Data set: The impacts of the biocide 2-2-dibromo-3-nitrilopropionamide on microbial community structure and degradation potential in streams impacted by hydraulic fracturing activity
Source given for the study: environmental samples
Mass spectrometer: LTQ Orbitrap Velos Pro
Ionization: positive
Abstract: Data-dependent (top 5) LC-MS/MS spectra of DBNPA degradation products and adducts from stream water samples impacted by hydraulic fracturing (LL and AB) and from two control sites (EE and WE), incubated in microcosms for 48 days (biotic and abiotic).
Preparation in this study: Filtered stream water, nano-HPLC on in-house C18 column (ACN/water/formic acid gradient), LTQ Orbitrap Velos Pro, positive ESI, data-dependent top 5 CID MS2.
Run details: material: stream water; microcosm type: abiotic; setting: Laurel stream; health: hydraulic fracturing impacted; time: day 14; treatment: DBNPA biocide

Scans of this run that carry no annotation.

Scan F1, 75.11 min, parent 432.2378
Top, above 70% of base peak:
267.1228, 268.1261, 388.1825
Mid, 10-30%:
370.1733, 388.2040
Low, below 10%:
119.0479, 249.1116, 250.1156, 320.9189, 322.9156, 387.1786, 387.1979, 415.0829, 418.0879, 419.0908

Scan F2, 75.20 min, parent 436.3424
Top, above 70% of base peak:
336.2283, 337.2318
High, 30-70%:
226.1915, 418.3260
Mid, 10-30%:
209.1648, 210.1488, 210.1682, 227.1949, 417.3224
Low, below 10%:
182.1539, 211.1523, 228.1598, 309.2535, 310.2579, 325.2960, 326.2800, 335.2443, 436.3361

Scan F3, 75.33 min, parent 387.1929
Top, above 70% of base peak:
332.1338
Mid, 10-30%:
331.1308, 370.2417
Low, below 10%:
202.0494, 356.2259, 369.2381

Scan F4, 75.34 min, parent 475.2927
Top, above 70% of base peak:
388.1966
High, 30-70%:
233.1648, 385.2307, 387.1928, 466.2663
Mid, 10-30%:
261.1599, 409.2454, 409.7470, 466.7690
Low, below 10%:
150.1953, 157.0042, 234.9050, 239.2439, 244.9735, 257.0565, 335.4028, 336.1911, 344.7034, 349.7772, 405.0072, 431.4837, 446.3199, 452.2689, 452.7700, 457.1054, 457.2615, 458.2585, 467.2671

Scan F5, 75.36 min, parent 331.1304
Top, above 70% of base peak:
175.0155
High, 30-70%:
176.0188, 275.0679, 276.0714
Mid, 10-30%:
231.0782, 232.0815, 303.0759
Low, below 10%:
181.0261, 182.0303, 199.0865, 202.0499, 203.0545, 220.0392, 227.0466, 228.0498, 232.0393, 248.0339, 304.0792

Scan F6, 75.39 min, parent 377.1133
Top, above 70% of base peak:
349.0819
High, 30-70%:
377.1133
Mid, 10-30%:
321.0508, 331.0715
Low, below 10%:
303.0398

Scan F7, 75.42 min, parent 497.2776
Top, above 70% of base peak:
479.1240
Mid, 10-30%:
404.0761
Low, below 10%:
169.1332, 201.1026, 231.0041, 232.2416, 307.7051, 331.1177, 357.0086, 405.7318, 437.1474, 452.3660, 478.9869, 480.1169

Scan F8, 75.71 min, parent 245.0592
Top, above 70% of base peak:
189.0330, 199.0538, 227.0600
High, 30-70%:
171.0225, 199.0287
Low, below 10%:
155.9990, 217.0644

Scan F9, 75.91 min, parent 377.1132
Top, above 70% of base peak:
349.0817
High, 30-70%:
377.1131
Mid, 10-30%:
321.0506, 331.0713
Low, below 10%:
303.0395

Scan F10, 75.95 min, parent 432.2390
Top, above 70% of base peak:
387.1959
Mid, 10-30%:
267.1228
Low, below 10%:
281.1019, 331.1306, 369.1697, 414.0798, 418.0874

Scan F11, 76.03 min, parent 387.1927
Top, above 70% of base peak:
369.2386
High, 30-70%:
331.1308
Mid, 10-30%:
337.2124, 355.2229
Low, below 10%:
227.1755, 247.0569, 369.0801

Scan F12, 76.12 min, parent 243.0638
Top, above 70% of base peak:
187.0376, 197.0583, 225.0645
High, 30-70%:
169.0270, 197.0332
Low, below 10%:
154.0036, 215.0688

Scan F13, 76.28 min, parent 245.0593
Top, above 70% of base peak:
189.0330, 199.0538, 227.0600
High, 30-70%:
171.0225, 199.0285
Low, below 10%:
155.9985, 217.0645

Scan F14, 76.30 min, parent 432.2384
Top, above 70% of base peak:
267.1229, 268.1262, 388.1812
High, 30-70%:
388.2009
Mid, 10-30%:
320.9190, 370.1730
Low, below 10%:
119.0477, 250.1169, 322.9161, 387.1782, 387.1983, 388.2568, 415.0826, 418.0879, 419.0911

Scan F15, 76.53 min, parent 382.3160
Top, above 70% of base peak:
103.0753
High, 30-70%:
175.1328, 350.0656, 364.0814
Mid, 10-30%:
337.2584
Low, below 10%:
119.0702, 337.2231, 355.0756

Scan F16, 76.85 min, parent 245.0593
Top, above 70% of base peak:
189.0331, 199.0539, 227.0600
High, 30-70%:
171.0226, 199.0287
Low, below 10%:
155.9989, 217.0644

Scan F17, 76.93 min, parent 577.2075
Top, above 70% of base peak:
532.1509
High, 30-70%:
377.1136
Mid, 10-30%:
532.0798, 559.1309
Low, below 10%:
201.1028, 210.0244, 243.0062, 256.8018, 335.1766, 369.1919, 372.7315, 372.7447, 508.9455, 511.9726, 514.2271, 519.0182, 523.1119, 528.0519, 533.0369, 559.0708, 559.2027

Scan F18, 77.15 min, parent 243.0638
Top, above 70% of base peak:
187.0376, 197.0583, 225.0645
High, 30-70%:
169.0270, 197.0332
Low, below 10%:
154.0035, 215.0688

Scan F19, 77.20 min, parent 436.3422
Top, above 70% of base peak:
336.2281
High, 30-70%:
226.1915, 337.2316, 417.3222
Mid, 10-30%:
209.1648, 210.1488, 227.1949, 418.3258
Low, below 10%:
182.1538, 210.1683, 211.1521, 228.1595, 309.2534, 326.2799, 335.2437, 436.3363

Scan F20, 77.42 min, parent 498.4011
Top, above 70% of base peak:
453.3444
Mid, 10-30%:
427.2849, 480.1313
Low, below 10%:
137.0434, 137.9091, 141.8586, 168.9624, 174.2007, 259.2277, 283.9622, 314.1899, 315.0594, 327.2038, 332.7017, 375.8285, 409.0254, 435.2747, 436.1879, 438.4321, 451.8704, 481.1043

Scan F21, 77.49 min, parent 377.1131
Top, above 70% of base peak:
349.0815
High, 30-70%:
377.1129
Mid, 10-30%:
321.0505, 331.0712
Low, below 10%:
303.0395

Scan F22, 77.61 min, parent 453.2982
Top, above 70% of base peak:
435.3336
Mid, 10-30%:
209.1652, 336.2287, 453.2992
Low, below 10%:
210.1492, 226.1918, 417.3232

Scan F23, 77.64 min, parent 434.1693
Top, above 70% of base peak:
389.1120
High, 30-70%:
297.0826, 389.2011
Mid, 10-30%:
371.1009
Low, below 10%:
109.8456, 128.1348, 148.9641, 196.0403, 226.8321, 254.1518, 265.9264, 273.1105, 319.9183, 320.1443, 327.1160, 334.7262, 371.2441, 377.1161, 388.1964, 389.0828, 389.1801, 389.2516, 392.7575, 397.8221, 419.0898

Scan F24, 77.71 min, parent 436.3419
Top, above 70% of base peak:
336.2283
High, 30-70%:
226.1916, 337.2318, 417.3225
Mid, 10-30%:
209.1650, 210.1490, 227.1950, 418.3260
Low, below 10%:
210.1684, 211.1523, 228.1595, 309.2538, 326.2807, 335.2443, 436.3367

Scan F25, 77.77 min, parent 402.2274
Top, above 70% of base peak:
237.1133
High, 30-70%:
370.2438
Mid, 10-30%:
357.1715, 369.2403
Low, below 10%:
337.2139, 338.2175, 384.2590

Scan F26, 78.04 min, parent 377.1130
Top, above 70% of base peak:
349.0817
High, 30-70%:
377.1131
Mid, 10-30%:
321.0507, 331.0714
Low, below 10%:
303.0399

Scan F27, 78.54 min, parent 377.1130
Top, above 70% of base peak:
349.0817
High, 30-70%:
377.1131
Mid, 10-30%:
321.0506, 331.0713
Low, below 10%:
303.0398

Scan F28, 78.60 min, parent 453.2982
Top, above 70% of base peak:
435.3332
Mid, 10-30%:
209.1650, 336.2284
Low, below 10%:
210.1490, 226.1917, 417.3229, 453.2984

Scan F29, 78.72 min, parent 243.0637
Top, above 70% of base peak:
187.0376, 197.0583, 225.0645
High, 30-70%:
169.0270, 197.0332
Low, below 10%:
154.0035, 215.0689

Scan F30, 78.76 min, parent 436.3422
Top, above 70% of base peak:
336.2283
High, 30-70%:
226.1915, 337.2318
Mid, 10-30%:
209.1649, 210.1489, 227.1950, 417.3224, 418.3261
Low, below 10%:
182.1543, 210.1684, 211.1522, 228.1595, 309.2534, 326.2805, 335.2442, 391.3424, 436.3369

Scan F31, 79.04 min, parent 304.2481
Top, above 70% of base peak:
232.0394, 276.0294
High, 30-70%:
204.0445, 220.0394, 248.0343, 276.0487
Mid, 10-30%:
233.0430, 277.0323
Low, below 10%:
79.0238, 175.0025, 175.0225, 205.0475, 221.0427, 228.0641, 230.7838, 238.8701, 248.0538, 249.0378, 264.1005, 275.0444, 277.0590, 277.0959, 294.0398

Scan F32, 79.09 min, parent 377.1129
Top, above 70% of base peak:
349.0819
High, 30-70%:
377.1133
Mid, 10-30%:
321.0508, 331.0715
Low, below 10%:
303.0398

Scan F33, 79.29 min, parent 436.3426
Top, above 70% of base peak:
336.2281, 337.2316
High, 30-70%:
226.1914, 418.3258
Mid, 10-30%:
209.1647, 210.1488, 210.1683, 227.1949, 417.3221
Low, below 10%:
182.1541, 211.1522, 228.1597, 229.1623, 325.2966, 326.2801, 335.2444, 391.0612, 391.3419, 418.1084

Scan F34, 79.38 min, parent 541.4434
Top, above 70% of base peak:
201.1025, 523.1138
Mid, 10-30%:
453.3445, 454.3477, 455.3499
Low, below 10%:
162.1242, 222.1153, 260.1833, 283.2429, 297.7757, 329.8420, 343.9044, 359.7728, 361.8791, 388.3401, 388.3538, 393.8722, 419.6564, 423.7570, 458.6884, 479.7939, 525.0600

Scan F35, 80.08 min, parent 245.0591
Top, above 70% of base peak:
189.0330, 199.0538, 227.0600
High, 30-70%:
171.0225, 199.0286
Low, below 10%:
155.9991, 217.0644

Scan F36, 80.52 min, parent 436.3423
Top, above 70% of base peak:
337.2316
High, 30-70%:
226.1915, 336.2281, 418.3259
Mid, 10-30%:
209.1647, 210.1487, 210.1683, 227.1950, 417.3223
Low, below 10%:
182.1536, 211.1523, 228.1589, 326.2815, 335.2462, 391.0595, 391.2824

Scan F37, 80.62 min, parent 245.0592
Top, above 70% of base peak:
189.0331, 199.0538, 227.0600
High, 30-70%:
171.0225, 199.0287
Low, below 10%:
155.9989, 199.9616, 217.0644

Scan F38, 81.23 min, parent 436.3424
Top, above 70% of base peak:
337.2317
High, 30-70%:
226.1915, 227.1949, 336.2282, 418.3259
Mid, 10-30%:
209.1649, 210.1489
Low, below 10%:
210.1683, 211.1526, 228.1588, 326.2799, 335.2457, 391.2834, 417.3229, 436.3378

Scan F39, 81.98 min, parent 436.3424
Top, above 70% of base peak:
337.2318
High, 30-70%:
226.1914, 336.2282, 418.3259
Mid, 10-30%:
209.1648, 210.1487, 210.1682, 227.1949
Low, below 10%:
211.1523, 228.1596, 326.2795, 335.2441, 417.3231, 436.3362

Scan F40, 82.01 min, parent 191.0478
Top, above 70% of base peak:
145.9900, 175.0488
Mid, 10-30%:
116.9958, 145.0270, 163.0375
Low, below 10%:
90.9801, 116.9870, 117.9795, 119.0029, 119.0114, 129.9586, 144.9821, 147.0427, 164.0006

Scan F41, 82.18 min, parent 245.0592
Top, above 70% of base peak:
189.0330, 199.0538, 227.0599
High, 30-70%:
171.0224, 199.0285
Mid, 10-30%:
199.9617
Low, below 10%:
147.0426, 155.9990, 217.0643, 226.9885, 227.0810, 227.9729

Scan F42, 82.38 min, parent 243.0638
Top, above 70% of base peak:
187.0376, 197.0582, 225.0644
High, 30-70%:
169.0269, 197.0331
Low, below 10%:
154.0035, 215.0688, 224.9937, 225.9771

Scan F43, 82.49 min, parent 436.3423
Top, above 70% of base peak:
337.2317
High, 30-70%:
226.1915, 227.1949, 336.2282, 418.3261
Mid, 10-30%:
209.1650, 210.1490, 391.2843
Low, below 10%:
210.1683, 211.1524, 229.1635, 405.2135, 417.3216, 421.7767

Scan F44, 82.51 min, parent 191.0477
Top, above 70% of base peak:
145.9900, 175.0489
Mid, 10-30%:
116.9957, 119.0114, 129.9587, 144.9822, 145.0271, 163.0377
Low, below 10%:
90.9800, 98.9766, 116.9872, 117.9799, 119.0032, 147.0425, 163.8751, 164.0005, 175.9647

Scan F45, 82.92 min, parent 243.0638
Top, above 70% of base peak:
187.0376, 197.0583, 225.0645
High, 30-70%:
169.0270, 197.0332
Low, below 10%:
154.0035, 215.0689, 224.9936, 225.9773, 238.9726

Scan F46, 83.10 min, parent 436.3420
Top, above 70% of base peak:
337.2317
High, 30-70%:
226.1915, 227.1948, 336.2281, 418.3261
Mid, 10-30%:
209.1648, 210.1487, 391.2846
Low, below 10%:
119.9954, 139.9733, 170.1625, 180.9537, 181.1112, 210.1681, 211.1522, 224.8854, 228.1574, 254.2049, 254.2746, 304.7228, 335.2442, 356.1337, 362.8720, 417.3215, 420.4438

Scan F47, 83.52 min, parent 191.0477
Top, above 70% of base peak:
145.9899, 175.0488
Mid, 10-30%:
119.0113, 129.9585, 144.9821, 145.0270
Low, below 10%:
90.9800, 116.9870, 116.9957, 119.0025, 147.0427, 163.0374, 164.0004, 175.9634

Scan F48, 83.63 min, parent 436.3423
Top, above 70% of base peak:
337.2316
High, 30-70%:
226.1914, 336.2281, 391.2850, 418.3262
Mid, 10-30%:
209.1648, 210.1685, 227.1949
Low, below 10%:
117.9948, 119.9956, 143.8187, 170.8925, 180.9880, 181.7985, 191.0449, 207.8070, 210.1488, 211.1518, 228.1598, 261.1394, 267.1422, 322.9171, 324.9121, 375.8370, 382.2308, 400.4489, 436.3380

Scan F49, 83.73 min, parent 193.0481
Top, above 70% of base peak:
177.0443
Mid, 10-30%:
118.9912, 121.0068, 147.0225, 165.0331
Low, below 10%:
92.9755, 94.9335, 119.9749, 119.9953, 120.0238, 120.9743, 149.0380, 158.0242, 176.0453, 182.7776

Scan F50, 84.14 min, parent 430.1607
Top, above 70% of base peak:
385.1033
High, 30-70%:
320.9190
Mid, 10-30%:
318.9221, 368.0756, 413.0765
Low, below 10%:
106.1066, 128.9826, 129.8757, 136.1097, 137.9988, 142.9420, 146.1063, 150.0257, 151.8580, 160.0163, 179.1841, 208.9538, 210.9507, 212.2543, 229.0983, 239.8089, 257.2169, 290.3275, 299.7503, 317.0446, 342.0177, 390.9171, 391.1105

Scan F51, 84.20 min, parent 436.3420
Top, above 70% of base peak:
337.2318
High, 30-70%:
226.1915, 336.2279, 391.2844, 418.3263
Mid, 10-30%:
209.1648, 210.1691, 211.1523, 227.1948
Low, below 10%:
112.8427, 153.9258, 169.8966, 182.2324, 210.1492, 226.2248, 270.2512, 295.1802, 305.9006, 318.0372, 332.0208, 338.1007, 361.0610, 374.8983, 417.3222
